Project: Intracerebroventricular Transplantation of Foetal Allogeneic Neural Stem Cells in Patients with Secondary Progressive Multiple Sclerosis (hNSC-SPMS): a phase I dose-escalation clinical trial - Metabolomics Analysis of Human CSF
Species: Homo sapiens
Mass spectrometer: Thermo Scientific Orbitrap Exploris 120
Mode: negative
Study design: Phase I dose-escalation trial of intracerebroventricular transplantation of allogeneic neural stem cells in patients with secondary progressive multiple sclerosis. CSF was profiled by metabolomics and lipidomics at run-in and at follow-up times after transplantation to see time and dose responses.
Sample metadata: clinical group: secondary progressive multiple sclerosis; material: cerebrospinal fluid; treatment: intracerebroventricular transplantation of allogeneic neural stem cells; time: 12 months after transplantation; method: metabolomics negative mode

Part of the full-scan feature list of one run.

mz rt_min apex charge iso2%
300.0258 2.22 4.0e6 1 -
373.0452 2.23 8.0e6 1 16
239.0234 2.23 5.1e6 1 10
257.1758 2.24 2.8e7 1 -
533.4064 2.24 3.4e6 1 -
587.4714 2.24 3.3e6 1 -
391.3060 2.24 3.2e6 - -
134.8947 2.24 2.7e6 - -
425.0533 2.24 2.2e6 - -
132.8679 2.24 1.8e6 - -
329.0735 2.24 2.5e6 - -
297.0471 2.25 1.4e8 1 14
298.0468 2.25 2.5e7 1 10
92.0216 2.25 1.1e7 - -
93.0013 2.25 3.1e6 - -
313.0783 2.26 1.1e9 1 14
91.0221 2.26 2.1e8 1 3
349.0551 2.26 4.2e7 - -
165.0409 2.26 2.2e7 1 7
351.0521 2.26 2.1e7 1 13
316.0740 2.26 1.8e7 1 -
317.0723 2.26 7.9e6 - -
315.0582 2.26 7.4e6 - -
350.0538 2.26 7.3e6 - -
74.9908 2.26 7.3e6 - -
373.0452 2.26 5.3e6 - -
359.0839 2.26 3.6e6 - -
132.8679 2.26 3.1e6 - -
173.0252 2.26 2.3e6 - -
166.0405 2.26 1.9e6 - -
209.0127 2.26 2.5e6 - -
341.1740 2.26 2.4e6 1 -
375.0245 2.27 2.2e6 - -
501.0514 2.27 2.1e6 1 53
447.0640 2.27 1.6e6 - -
171.1390 2.27 4.8e7 1 -
299.0264 2.27 1.5e7 - -
501.4345 2.27 8.0e6 - -
301.0233 2.27 2.1e6 - -
561.2229 2.28 6.1e6 - -
389.0764 2.28 2.1e8 1 17
449.0975 2.28 1.3e8 1 16
425.0531 2.28 7.9e7 1 49
435.0819 2.28 4.1e7 1 15
599.0602 2.28 1.9e7 1 31
449.0434 2.28 1.9e7 1 19
671.0998 2.28 1.7e7 1 37
452.0721 2.28 1.4e7 1 15
377.0037 2.28 8.4e6 - -
521.0828 2.28 6.8e6 1 -
429.0466 2.28 5.1e6 1 -
509.0645 2.28 3.1e6 - -
304.9642 2.28 3.1e6 - -
393.0703 2.28 2.4e6 - -
317.0370 2.28 2.3e6 - -
507.0123 2.28 1.6e6 1 54
471.0797 2.28 1.6e6 - -
433.0663 2.29 3.5e6 - -
223.0283 2.29 1.4e8 1 9
224.0280 2.29 2.1e7 1 7
241.0389 2.29 4.6e6 - -
499.0721 2.29 2.6e6 1 46
374.0441 2.29 1.9e6 - -
445.0848 2.29 1.8e6 1 -
313.0784 2.30 1.6e8 - -
373.0995 2.30 3.6e7 1 13
349.0550 2.30 3.4e7 - -
314.0778 2.30 2.5e7 1 11
315.0755 2.30 2.2e7 1 5
359.0839 2.30 1.6e7 1 16
351.0521 2.30 1.5e7 - -
627.1643 2.30 7.3e6 - -
350.0538 2.30 5.3e6 1 42
447.0642 2.30 2.7e6 1 26
387.0972 2.30 1.6e6 - -
353.0489 2.30 1.5e6 - -
535.0984 2.30 2.6e7 1 28
431.0326 2.30 3.2e6 1 17
635.0370 2.30 3.2e6 1 71
367.2132 2.30 1.7e6 1 -
625.1486 2.31 6.9e6 1 35
688.1443 2.31 1.7e6 1 33
661.1253 2.31 4.7e6 1 68
134.8648 2.31 1.5e6 - -
373.0451 2.32 2.2e7 1 17
409.0219 2.32 4.4e6 1 47
433.0664 2.32 3.2e6 1 -
499.0721 2.32 1.6e6 1 52
365.2647 2.33 3.9e6 - -
485.0199 2.34 1.5e6 1 46
373.0451 2.35 5.0e7 1 18
433.0662 2.35 3.4e7 1 15
409.0219 2.35 1.5e7 1 49
419.0507 2.35 7.1e6 1 15
367.2618 2.35 1.6e6 - -
185.1547 2.36 2.6e6 1 -
743.1392 2.37 1.2e7 1 45
671.0999 2.37 3.3e6 1 41
341.1740 2.37 2.1e6 - -
233.1547 2.37 4.2e6 1 -
779.1158 2.37 2.0e6 1 68
523.0621 2.37 1.8e6 1 27
333.2284 2.37 2.5e6 - -
409.2726 2.38 1.7e6 - -
433.3170 2.38 2.0e6 1 -
150.0091 2.39 6.2e6 - -
299.0265 2.39 3.7e6 - -
145.9631 2.39 2.5e6 - -
165.0408 2.39 7.7e8 1 7
423.0738 2.39 1.2e8 1 52
166.0405 2.39 7.7e7 1 3
149.0096 2.39 7.0e7 1 7
225.0620 2.39 2.1e7 1 7
427.0673 2.39 7.9e6 1 8
387.0972 2.39 6.8e6 1 16
447.0640 2.39 6.6e6 1 18
433.1027 2.39 3.5e6 1 20
226.0616 2.39 2.2e6 - -
450.0929 2.39 1.7e6 1 -
211.0463 2.39 1.6e6 - -
407.2569 2.40 1.4e6 - -
373.0451 2.41 4.2e7 1 17
499.0720 2.41 2.2e7 1 50
463.0954 2.41 7.6e6 - -
301.0057 2.41 5.7e6 - -
526.0910 2.41 5.1e6 1 18
503.0654 2.41 1.9e6 - -
433.0665 2.41 1.6e6 - -
449.0432 2.42 3.6e7 1 23
575.0701 2.42 3.2e7 1 56
521.0828 2.42 1.7e7 1 25
377.0037 2.42 9.9e6 1 17
602.0891 2.42 7.7e6 1 29
599.0603 2.42 6.1e6 1 33
509.0645 2.42 5.4e6 1 20
635.0370 2.42 3.5e6 1 61
657.0294 2.42 3.2e6 1 46
599.1147 2.42 2.4e6 1 28
304.9642 2.42 2.0e6 - -
585.0989 2.42 1.8e6 1 33
581.1039 2.42 1.5e6 1 -
403.0921 2.42 1.3e7 1 16
439.0689 2.42 4.0e6 1 51
463.1132 2.42 2.2e6 1 -
313.0785 2.44 1.1e8 1 14
239.0596 2.44 7.2e7 1 10
223.0283 2.44 2.9e7 1 9
91.0221 2.44 2.1e7 1 4
314.0775 2.44 1.8e7 1 3
240.0592 2.44 1.1e7 1 7
729.1780 2.44 1.0e7 1 -
224.0279 2.44 4.3e6 1 8
724.1439 2.44 3.5e6 1 14
299.0264 2.44 3.2e6 - -
377.0037 2.45 4.1e6 1 13
602.0891 2.45 3.5e6 1 29
451.0397 2.45 3.0e6 - -
509.0646 2.45 2.1e6 - -
719.1491 2.45 4.6e7 1 75
746.1682 2.45 9.3e6 1 58
316.0742 2.45 1.9e6 - -
373.0451 2.46 2.5e7 1 16
499.0721 2.46 7.8e6 1 49
463.0954 2.46 3.4e6 1 -
301.0058 2.46 3.3e6 - -
526.0911 2.46 2.6e6 1 15
431.3015 2.46 2.4e6 1 -
132.8679 2.46 2.1e6 - -
407.2570 2.46 1.5e6 1 43
199.1704 2.46 2.5e6 1 -
447.1184 2.48 7.7e6 1 16
433.1027 2.48 2.1e6 1 14
297.0471 2.48 3.3e7 1 13
423.0739 2.48 1.0e7 1 46
298.0467 2.48 5.7e6 1 11
315.0578 2.48 2.3e6 - -
387.0972 2.50 6.8e6 1 18
447.0640 2.50 1.4e7 1 23
390.3127 2.50 9.9e6 - -
375.2936 2.50 5.6e6 1 4
483.0407 2.50 4.7e6 1 55
519.1036 2.50 3.5e6 1 20
365.2184 2.50 3.4e6 1 9
507.0852 2.50 3.3e6 1 20
305.1974 2.50 2.4e6 - -
645.1303 2.50 1.5e6 1 60
225.1860 2.52 2.9e6 1 -
389.3091 2.53 4.3e7 - -
365.2647 2.53 3.8e6 1 2
361.2595 2.54 1.0e7 1 -
337.2152 2.54 3.1e6 1 28
581.1040 2.54 4.2e6 1 23
635.0369 2.54 3.4e6 1 63
599.0603 2.54 2.5e6 1 31
449.0435 2.54 1.7e6 1 -
507.0851 2.55 1.6e7 1 20
493.0696 2.55 2.5e6 1 18
483.0407 2.55 6.3e6 1 53
523.0622 2.55 1.8e6 1 19
447.0640 2.56 1.1e7 1 21
